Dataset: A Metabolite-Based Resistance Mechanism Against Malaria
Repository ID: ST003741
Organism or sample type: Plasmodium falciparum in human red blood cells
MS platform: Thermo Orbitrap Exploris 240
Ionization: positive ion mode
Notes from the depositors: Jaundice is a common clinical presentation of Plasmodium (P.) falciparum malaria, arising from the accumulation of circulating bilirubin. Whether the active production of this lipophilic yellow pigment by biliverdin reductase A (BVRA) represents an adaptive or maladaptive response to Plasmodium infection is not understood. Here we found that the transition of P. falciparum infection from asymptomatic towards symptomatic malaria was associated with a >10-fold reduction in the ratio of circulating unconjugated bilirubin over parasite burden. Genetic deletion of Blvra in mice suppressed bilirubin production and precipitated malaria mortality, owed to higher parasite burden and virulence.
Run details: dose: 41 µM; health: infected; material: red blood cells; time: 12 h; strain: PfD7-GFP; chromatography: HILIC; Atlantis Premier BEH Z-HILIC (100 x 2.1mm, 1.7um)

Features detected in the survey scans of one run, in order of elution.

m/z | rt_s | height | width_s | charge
79.0210 | 345 | 4.4e5 | 10 | -
171.1488 | 346 | 2.7e5 | 42 | -
88.0754 | 347 | 1.8e5 | 12 | -
190.1434 | 347 | 1.2e5 | 16 | -
195.1224 | 348 | 4.0e5 | 17 | -
360.1983 | 348 | 3.1e5 | 17 | -
178.0859 | 348 | 1.1e5 | 13 | -
274.1216 | 348 | 9.5e4 | 21 | -
189.0735 | 349 | 2.9e5 | 6 | 1
114.0660 | 349 | 2.3e5 | 29 | -
277.1042 | 349 | 1.2e5 | 59 | -
159.0913 | 350 | 7.3e4 | 11 | -
206.1001 | 352 | 5.6e5 | 12 | -
156.0417 | 352 | 5.4e5 | 6 | -
111.0914 | 352 | 5.2e5 | 3 | -
520.2503 | 353 | 1.9e5 | 12 | 1
261.1804 | 353 | 1.5e5 | 13 | 1
118.0679 | 353 | 8.5e4 | 6 | -
362.2221 | 353 | 8.0e4 | 19 | -
382.1900 | 353 | 7.7e4 | 11 | -
162.1234 | 354 | 3.8e5 | 9 | -
83.0602 | 354 | 2.2e5 | 50 | -
118.0815 | 354 | 1.7e5 | 8 | -
471.1954 | 354 | 1.3e5 | 12 | -
636.3336 | 354 | 8.6e4 | 14 | -
144.0653 | 354 | 7.1e4 | 18 | -
164.1278 | 355 | 1.7e5 | 15 | -
433.2396 | 355 | 1.3e5 | 15 | -
455.2214 | 355 | 1.3e5 | 12 | -
118.0678 | 355 | 9.5e4 | 10 | -
140.0679 | 356 | 2.2e5 | 19 | -
72.0806 | 356 | 1.4e5 | 18 | -
118.0778 | 356 | 9.5e4 | 6 | -
186.1121 | 357 | 5.6e5 | 5 | -
303.1909 | 357 | 5.0e5 | 10 | 1
733.2540 | 357 | 9.6e4 | 19 | -
162.1234 | 358 | 4.7e5 | 4 | -
508.0018 | 359 | 9.5e4 | 22 | -
90.0547 | 360 | 1.6e5 | 42 | -
144.9819 | 360 | 9.8e4 | 7 | -
230.1513 | 360 | 7.1e4 | 19 | -
372.0806 | 360 | 6.9e4 | 8 | -
118.1194 | 360 | 6.7e4 | 5 | -
299.1344 | 360 | 4.0e5 | 18 | 1
79.0210 | 360 | 3.6e5 | 24 | -
346.2329 | 360 | 2.2e5 | 12 | -
653.2963 | 360 | 1.0e5 | 14 | 1
257.1467 | 360 | 9.5e4 | 14 | -
273.1206 | 360 | 9.3e4 | 13 | -
317.1579 | 360 | 8.1e4 | 17 | -
361.2187 | 361 | 5.5e5 | 18 | -
119.0829 | 361 | 3.7e5 | 18 | -
146.0921 | 361 | 2.9e5 | 18 | -
195.1224 | 363 | 3.3e5 | 6 | -
118.0691 | 363 | 1.4e5 | 7 | -
118.1040 | 363 | 1.2e5 | 10 | -
118.0519 | 363 | 6.9e4 | 10 | -
184.1328 | 364 | 5.4e5 | 8 | -
176.1278 | 364 | 5.2e5 | 7 | -
120.0901 | 364 | 4.2e5 | 17 | -
118.0780 | 364 | 1.8e5 | 6 | -
189.1310 | 364 | 1.8e5 | 6 | -
88.0754 | 364 | 1.7e5 | 20 | -
118.0933 | 364 | 1.5e5 | 12 | -
358.2330 | 364 | 1.4e5 | 13 | -
120.0926 | 364 | 1.3e5 | 7 | -
72.0806 | 364 | 1.0e5 | 6 | -
118.0951 | 364 | 9.1e4 | 11 | -
179.0044 | 365 | 4.8e5 | 8 | -
118.1035 | 365 | 1.3e5 | 13 | -
494.8106 | 366 | 2.3e5 | 18 | -
184.0899 | 366 | 2.0e5 | 13 | 1
113.1071 | 367 | 2.2e5 | 29 | -
150.1121 | 368 | 2.9e5 | 5 | -
177.1342 | 370 | 2.8e5 | 8 | 1
241.1461 | 371 | 7.4e4 | 13 | -
383.1376 | 372 | 6.0e5 | 10 | 1
204.1226 | 372 | 2.1e5 | 19 | -
88.0754 | 372 | 2.1e5 | 6 | -
113.1071 | 372 | 2.6e5 | 7 | -
60.0555 | 372 | 1.4e5 | 10 | -
162.0757 | 372 | 1.1e5 | 13 | -
190.1433 | 372 | 6.5e4 | 12 | -
72.0806 | 373 | 1.7e5 | 7 | -
614.2706 | 373 | 1.3e5 | 15 | -
100.1118 | 374 | 1.5e5 | 10 | -
158.0676 | 374 | 9.4e4 | 13 | -
146.1649 | 375 | 4.1e5 | 10 | -
133.0315 | 375 | 2.3e5 | 13 | -
203.2226 | 375 | 1.4e5 | 13 | -
138.0483 | 375 | 1.1e5 | 12 | -
104.0526 | 375 | 1.1e5 | 12 | -
155.0684 | 375 | 8.6e4 | 14 | -
88.0754 | 377 | 2.2e5 | 5 | -
72.0806 | 377 | 1.7e5 | 8 | -
241.1465 | 377 | 9.1e4 | 19 | -
145.1333 | 379 | 1.1e5 | 15 | -
130.1587 | 380 | 2.9e5 | 43 | -
146.1129 | 380 | 1.3e5 | 9 | -
195.1224 | 381 | 3.8e5 | 83 | -
148.1214 | 381 | 1.3e5 | 12 | -
146.1118 | 381 | 1.2e5 | 8 | -
241.1644 | 381 | 7.7e4 | 19 | -
146.1241 | 381 | 7.1e4 | 8 | -
194.1171 | 382 | 4.5e5 | 39 | -
113.1071 | 382 | 3.0e5 | 11 | -
494.8106 | 382 | 3.0e5 | 4 | -
83.0601 | 382 | 2.1e5 | 18 | -
86.0962 | 382 | 1.9e5 | 72 | -
174.1121 | 382 | 9.3e4 | 12 | -
144.1017 | 384 | 4.2e5 | 20 | -
88.0754 | 384 | 2.2e5 | 7 | -
145.1081 | 384 | 7.5e4 | 14 | -
97.0758 | 385 | 1.0e5 | 73 | -
87.0438 | 385 | 7.0e4 | 11 | -
189.1311 | 386 | 5.7e5 | 9 | -
194.1171 | 386 | 4.8e5 | 5 | -
251.0691 | 386 | 4.2e5 | 13 | 1
146.1221 | 386 | 1.3e5 | 12 | -
186.1120 | 386 | 1.2e5 | 5 | -
470.8108 | 387 | 9.8e4 | 6 | -
393.3383 | 387 | 7.0e4 | 18 | 1
79.0210 | 388 | 3.2e5 | 15 | -
223.0306 | 389 | 1.4e5 | 12 | -
241.1470 | 389 | 1.1e5 | 21 | -
115.1227 | 393 | 2.1e5 | 22 | -
115.0863 | 393 | 8.4e4 | 26 | -
186.1121 | 394 | 3.1e5 | 10 | 1
241.1479 | 394 | 9.6e4 | 27 | -
194.1171 | 395 | 4.8e5 | 6 | -
240.1801 | 395 | 1.2e5 | 44 | 1
83.0601 | 396 | 2.1e5 | 33 | -
113.1071 | 397 | 3.4e5 | 18 | -
72.0806 | 398 | 2.2e5 | 17 | -
388.3162 | 398 | 7.2e4 | 39 | -
114.0659 | 399 | 2.5e5 | 31 | -
158.1172 | 399 | 6.9e4 | 13 | -
241.1622 | 400 | 1.3e5 | 47 | -
241.1606 | 401 | 1.1e5 | 25 | -
374.3006 | 401 | 1.1e5 | 44 | -
72.0806 | 402 | 5.9e5 | 4 | -
375.3210 | 402 | 9.9e4 | 40 | 1
708.5101 | 402 | 7.4e4 | 32 | -
242.1516 | 403 | 1.2e5 | 46 | -
184.9852 | 404 | 2.8e5 | 46 | 1
212.1059 | 404 | 1.4e5 | 14 | -
341.0115 | 404 | 8.7e4 | 7 | -
168.0686 | 405 | 2.4e5 | 37 | -
88.0754 | 406 | 2.8e5 | 20 | -
278.1163 | 406 | 1.9e5 | 9 | -
189.9873 | 406 | 1.1e5 | 8 | -
174.0134 | 406 | 1.0e5 | 9 | -
84.0804 | 406 | 9.0e4 | 6 | -
146.1649 | 407 | 4.2e5 | 19 | -
171.1489 | 407 | 2.3e5 | 70 | -
64.0156 | 407 | 1.3e5 | 24 | -
346.1965 | 407 | 7.3e4 | 7 | -
161.0998 | 408 | 4.8e5 | 5 | -
148.0965 | 408 | 1.2e5 | 12 | -
202.0529 | 409 | 1.7e5 | 10 | 1
84.0805 | 410 | 1.4e5 | 6 | -
79.0211 | 411 | 2.1e5 | 6 | -
614.1799 | 411 | 7.6e4 | 18 | 1
328.1384 | 411 | 7.2e4 | 14 | -
185.9830 | 412 | 2.1e5 | 87 | -
116.0704 | 412 | 2.0e5 | 68 | -
733.2542 | 412 | 1.4e5 | 10 | 1
447.3420 | 412 | 7.1e4 | 12 | 1
220.0110 | 412 | 6.9e4 | 12 | -
84.0806 | 413 | 1.9e5 | 6 | -
334.0816 | 413 | 1.1e5 | 5 | -
263.0083 | 413 | 1.0e5 | 4 | -
405.1550 | 413 | 9.6e4 | 5 | -
592.2425 | 413 | 7.2e4 | 16 | -
203.2226 | 414 | 3.5e5 | 17 | -
174.1121 | 414 | 2.4e5 | 4 | -
276.1549 | 414 | 2.1e5 | 15 | 1
122.0994 | 414 | 1.4e5 | 9 | -
101.0595 | 414 | 8.8e4 | 7 | -
230.1131 | 414 | 8.7e4 | 12 | -
219.1448 | 414 | 7.2e4 | 14 | -
218.1495 | 415 | 3.3e5 | 15 | 1
119.0831 | 415 | 8.1e4 | 8 | -
162.0498 | 415 | 7.0e4 | 8 | -
174.0498 | 415 | 6.9e4 | 9 | -
160.0927 | 416 | 1.2e5 | 7 | -
160.1008 | 416 | 1.1e5 | 9 | -
118.0880 | 417 | 2.8e5 | 9 | -
130.0878 | 417 | 7.8e4 | 6 | -
200.0504 | 417 | 6.7e4 | 13 | -
88.0755 | 418 | 4.0e5 | 31 | 1
204.1338 | 418 | 3.1e5 | 13 | 1
244.1110 | 418 | 1.9e5 | 18 | 1
175.1437 | 419 | 3.4e5 | 6 | -
113.1071 | 419 | 3.0e5 | 16 | -
161.0937 | 419 | 7.0e4 | 11 | -
204.1033 | 419 | 6.9e4 | 7 | -
70.0649 | 420 | 4.7e5 | 4 | -
494.8108 | 420 | 2.8e5 | 12 | -
241.1623 | 420 | 1.0e5 | 39 | -
